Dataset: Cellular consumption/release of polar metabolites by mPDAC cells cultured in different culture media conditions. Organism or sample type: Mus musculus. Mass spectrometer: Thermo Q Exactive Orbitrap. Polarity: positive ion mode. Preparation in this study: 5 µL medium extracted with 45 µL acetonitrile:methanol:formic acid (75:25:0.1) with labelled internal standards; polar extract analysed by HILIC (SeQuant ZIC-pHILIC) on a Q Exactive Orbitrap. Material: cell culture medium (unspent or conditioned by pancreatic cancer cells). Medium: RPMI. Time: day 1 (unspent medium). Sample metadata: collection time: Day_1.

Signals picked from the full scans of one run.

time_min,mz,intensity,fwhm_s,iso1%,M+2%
4.58,198.135,5.6e4,22,-,-
4.60,174.113,7.3e4,25,-,-
4.62,172.097,1.5e5,27,-,-
4.62,268.151,5.2e4,19,-,-
4.62,156.102,4.9e4,19,-,-
4.64,178.108,1.7e5,16,-,-
4.66,108.068,6.2e4,115,-,-
4.68,199.108,4.6e4,57,-,-
4.70,224.092,1.1e5,17,-,-
4.70,136.076,4.5e4,28,-,-
4.70,144.928,4.4e4,65,-,-
4.72,166.090,3.3e5,13,-,-
4.72,250.140,1.1e5,17,-,-
4.72,268.143,9.8e4,17,-,-
4.76,282.166,1.2e5,15,-,-
4.76,130.061,4.2e4,47,-,-
4.78,119.100,6.3e4,13,-,-
4.78,165.105,5.3e4,36,-,-
4.80,276.145,1.8e5,25,15,-
4.80,162.105,1.3e5,15,-,-
4.80,327.125,1.0e5,16,-,-
4.80,142.086,8.4e4,23,-,-
4.80,141.072,5.6e4,17,-,-
4.82,141.086,1.2e5,10,-,-
4.82,115.087,1.0e5,15,-,-
4.82,326.127,4.6e4,16,-,-
4.82,182.082,4.2e4,32,-,-
4.84,140.076,6.2e5,15,-,-
4.84,324.126,2.0e5,17,-,-
4.84,104.074,5.7e4,24,-,-
4.86,136.062,3.4e5,15,-,-
4.86,288.124,8.7e4,17,-,-
4.86,164.121,8.7e4,15,-,-
4.86,152.057,4.6e4,11,-,-
4.88,142.076,3.2e5,13,-,-
4.88,182.106,1.3e5,13,-,-
4.88,159.547,5.2e4,8,-,-
4.88,188.958,4.0e4,50,-,-
4.90,196.066,4.3e4,13,-,-
4.90,141.066,4.1e4,40,-,-
